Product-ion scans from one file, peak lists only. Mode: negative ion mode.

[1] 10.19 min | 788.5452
788.545 (100)

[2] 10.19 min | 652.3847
652.385 (100)

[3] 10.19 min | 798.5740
798.574 (100)

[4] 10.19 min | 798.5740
752.569 (100)

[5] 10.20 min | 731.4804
99.926 (23), 100.934 (14), 112.986 (18), 115.921 (99), 116.921 (11), 116.928 (60), 117.928 (7), 134.895 (37), 136.892 (12), 144.923 (22), 671.466 (100), 672.469 (43), 673.479 (26), 674.484 (9), 695.466 (22), 696.469 (10), 697.481 (18), 729.471 (28)

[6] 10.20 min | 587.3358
99.926 (24), 100.934 (14), 112.986 (20), 113.926 (5), 114.934 (3), 115.921 (100), 116.921 (12), 116.928 (63), 117.929 (7), 132.923 (3), 134.895 (50), 135.895 (5), 136.892 (16), 144.923 (22), 231.932 (3)

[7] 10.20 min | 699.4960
699.496 (100)

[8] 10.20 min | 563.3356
563.336 (100)

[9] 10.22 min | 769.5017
152.996 (8), 279.233 (82), 769.509 (100)

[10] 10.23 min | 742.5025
742.503 (100)

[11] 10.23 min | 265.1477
96.960 (100), 265.148 (59)

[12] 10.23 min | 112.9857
112.986 (100)

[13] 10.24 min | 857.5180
857.518 (100)

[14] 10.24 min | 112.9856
68.996 (100), 112.986 (5)

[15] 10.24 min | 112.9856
68.996 (100), 112.986 (5)

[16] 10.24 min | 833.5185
833.518 (100)

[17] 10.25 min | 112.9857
68.996 (100), 112.986 (4)

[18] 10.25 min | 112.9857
68.996 (100), 112.986 (4)

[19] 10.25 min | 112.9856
68.995 (100), 112.986 (3)

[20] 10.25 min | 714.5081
714.508 (100)

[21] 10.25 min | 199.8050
162.839 (45), 164.836 (42), 199.805 (100)

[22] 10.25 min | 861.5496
861.550 (100)

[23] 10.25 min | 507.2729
152.996 (13), 279.233 (53), 507.274 (100)

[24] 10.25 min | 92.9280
92.928 (100)

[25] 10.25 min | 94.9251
84.009 (9), 89.024 (6), 92.928 (100), 94.925 (69)

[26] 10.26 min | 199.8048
162.839 (43), 164.836 (40), 199.805 (100)

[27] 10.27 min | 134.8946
99.926 (2), 134.895 (100)

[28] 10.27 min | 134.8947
99.926 (2), 134.895 (100)

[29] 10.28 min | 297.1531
92.928 (4), 99.926 (9), 102.957 (7), 112.986 (100), 115.921 (23), 116.929 (22), 134.895 (4), 144.923 (4), 180.973 (6), 248.961 (14), 297.153 (4)

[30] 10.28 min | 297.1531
92.928 (13), 102.957 (7), 297.153 (100)
